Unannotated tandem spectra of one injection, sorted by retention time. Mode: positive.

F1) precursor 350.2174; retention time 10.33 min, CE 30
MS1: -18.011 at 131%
BEGIN PEAKS
59.394=1.000
70.514=0.899
124.930=0.882
136.557=0.857
END PEAKS

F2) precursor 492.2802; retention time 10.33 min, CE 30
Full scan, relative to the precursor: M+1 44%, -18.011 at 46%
BEGIN PEAKS
67.264=0.880
76.430=1.000
131.925=0.949
203.954=0.869
211.316=0.891
225.119=0.965
END PEAKS

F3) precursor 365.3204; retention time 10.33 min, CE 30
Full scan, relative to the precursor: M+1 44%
BEGIN PEAKS
52.974=0.735
182.157=0.601
208.144=0.628
365.321=1.000
END PEAKS

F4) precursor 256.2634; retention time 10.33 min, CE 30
BEGIN PEAKS
58.380=0.188
61.807=0.196
64.856=0.203
70.624=0.220
83.355=0.193
86.475=0.188
109.418=0.191
145.793=0.175
153.465=0.191
160.567=0.181
191.147=0.175
227.542=0.197
256.263=1.000
END PEAKS

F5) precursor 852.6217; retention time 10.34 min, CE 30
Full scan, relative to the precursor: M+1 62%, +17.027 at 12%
BEGIN PEAKS
184.052=0.067
184.073=1.000
END PEAKS

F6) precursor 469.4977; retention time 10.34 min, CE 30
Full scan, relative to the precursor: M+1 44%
BEGIN PEAKS
50.842=0.724
53.593=0.707
58.265=0.676
69.983=0.702
230.726=0.719
338.827=0.631
355.502=1.000
END PEAKS

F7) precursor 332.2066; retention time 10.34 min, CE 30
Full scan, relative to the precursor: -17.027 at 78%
BEGIN PEAKS
65.922=1.000
266.381=0.955
END PEAKS

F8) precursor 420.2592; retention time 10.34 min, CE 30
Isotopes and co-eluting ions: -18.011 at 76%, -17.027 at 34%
BEGIN PEAKS
53.014=0.922
62.242=0.987
159.222=0.893
229.141=1.000
END PEAKS

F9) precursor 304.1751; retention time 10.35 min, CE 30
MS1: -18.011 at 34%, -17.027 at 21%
BEGIN PEAKS
52.429=0.850
76.297=0.871
83.449=0.831
142.893=0.879
163.263=1.000
181.413=0.842
END PEAKS

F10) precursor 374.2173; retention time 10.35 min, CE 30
BEGIN PEAKS
74.109=0.827
237.933=0.733
331.295=0.826
367.085=1.000
END PEAKS

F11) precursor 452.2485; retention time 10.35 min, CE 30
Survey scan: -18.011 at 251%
BEGIN PEAKS
84.901=0.813
95.022=0.862
176.126=0.928
208.122=0.959
333.266=1.000
404.983=0.961
END PEAKS

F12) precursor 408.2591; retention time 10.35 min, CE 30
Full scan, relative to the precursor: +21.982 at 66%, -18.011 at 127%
BEGIN PEAKS
56.904=0.929
173.082=1.000
175.206=0.973
179.001=0.941
END PEAKS

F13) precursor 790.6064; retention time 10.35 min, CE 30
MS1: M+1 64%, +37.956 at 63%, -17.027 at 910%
BEGIN PEAKS
184.073=1.000
204.225=0.086
204.254=0.098
590.274=0.103
596.981=0.109
766.542=0.107
END PEAKS

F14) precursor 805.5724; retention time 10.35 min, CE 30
BEGIN PEAKS
86.096=0.147
146.982=0.495
147.985=0.040
184.073=1.000
264.009=0.041
284.260=0.041
425.288=0.047
589.521=0.239
600.504=0.086
621.484=0.152
622.487=0.497
746.485=0.180
END PEAKS

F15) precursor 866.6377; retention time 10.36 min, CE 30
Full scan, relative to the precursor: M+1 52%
BEGIN PEAKS
184.073=1.000
808.591=0.065
END PEAKS

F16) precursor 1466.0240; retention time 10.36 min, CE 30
BEGIN PEAKS
184.074=0.688
561.487=0.792
611.513=0.360
623.504=1.000
882.454=0.296
END PEAKS

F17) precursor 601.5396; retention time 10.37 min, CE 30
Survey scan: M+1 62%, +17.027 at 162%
BEGIN PEAKS
231.001=0.917
293.223=1.000
360.132=0.926
401.973=0.857
END PEAKS

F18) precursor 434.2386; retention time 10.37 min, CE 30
BEGIN PEAKS
66.737=0.937
71.345=0.999
79.701=0.895
165.320=1.000
235.650=0.917
285.614=0.976
355.992=0.953
END PEAKS

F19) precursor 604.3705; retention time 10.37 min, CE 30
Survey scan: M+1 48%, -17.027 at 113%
BEGIN PEAKS
81.070=1.000
107.923=0.926
201.814=0.910
259.884=0.902
420.716=0.941
END PEAKS

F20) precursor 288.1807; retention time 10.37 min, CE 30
BEGIN PEAKS
88.075=0.461
106.086=1.000
182.876=0.306
205.195=0.295
226.182=0.341
END PEAKS

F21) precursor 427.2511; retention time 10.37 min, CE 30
BEGIN PEAKS
51.873=0.623
52.747=0.576
75.672=0.560
84.795=0.547
94.274=0.750
99.671=0.686
356.386=0.579
427.252=1.000
END PEAKS

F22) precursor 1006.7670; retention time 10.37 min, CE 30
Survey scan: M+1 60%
BEGIN PEAKS
131.125=0.140
188.231=0.134
340.321=0.818
1006.763=1.000
END PEAKS

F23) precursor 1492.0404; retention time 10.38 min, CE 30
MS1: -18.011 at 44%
BEGIN PEAKS
222.988=0.784
292.726=0.929
356.312=0.879
1262.411=1.000
END PEAKS

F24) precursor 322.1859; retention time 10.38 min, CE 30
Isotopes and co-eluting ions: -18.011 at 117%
BEGIN PEAKS
55.143=0.860
55.891=0.893
73.003=0.897
96.356=0.948
115.264=0.867
123.371=0.936
193.515=1.000
316.124=0.961
END PEAKS

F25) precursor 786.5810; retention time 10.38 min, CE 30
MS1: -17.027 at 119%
BEGIN PEAKS
164.009=0.120
184.073=1.000
185.077=0.444
186.078=0.302
500.307=0.104
END PEAKS

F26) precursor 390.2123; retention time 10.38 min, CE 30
BEGIN PEAKS
58.917=0.136
71.085=0.141
149.023=1.000
167.034=0.168
308.985=0.156
END PEAKS

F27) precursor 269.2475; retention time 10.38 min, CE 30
BEGIN PEAKS
77.074=1.000
109.102=0.987
243.069=0.874
264.232=0.877
END PEAKS

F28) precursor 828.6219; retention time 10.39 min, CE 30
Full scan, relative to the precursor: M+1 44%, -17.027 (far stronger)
BEGIN PEAKS
89.357=0.072
184.073=1.000
421.203=0.068
505.346=0.070
END PEAKS

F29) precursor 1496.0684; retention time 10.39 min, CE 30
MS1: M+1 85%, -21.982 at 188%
BEGIN PEAKS
184.073=1.000
191.459=0.070
225.466=0.076
255.543=0.073
358.279=0.085
392.824=0.103
END PEAKS

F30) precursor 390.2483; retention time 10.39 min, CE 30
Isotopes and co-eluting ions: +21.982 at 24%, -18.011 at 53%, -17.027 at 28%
BEGIN PEAKS
84.949=0.176
92.898=0.156
143.143=0.161
149.023=1.000
END PEAKS

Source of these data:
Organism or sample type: Caenorhabditis elegans
Mass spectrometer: Thermo Orbitrap ID-X Tribrid
Medium: NGM plates with OP50, 51 mM NaCl
Genotype: wild type
Time: day 1 adult
Method: positive mode lipidomics, C18
Material: whole worms (day 1 adults)
This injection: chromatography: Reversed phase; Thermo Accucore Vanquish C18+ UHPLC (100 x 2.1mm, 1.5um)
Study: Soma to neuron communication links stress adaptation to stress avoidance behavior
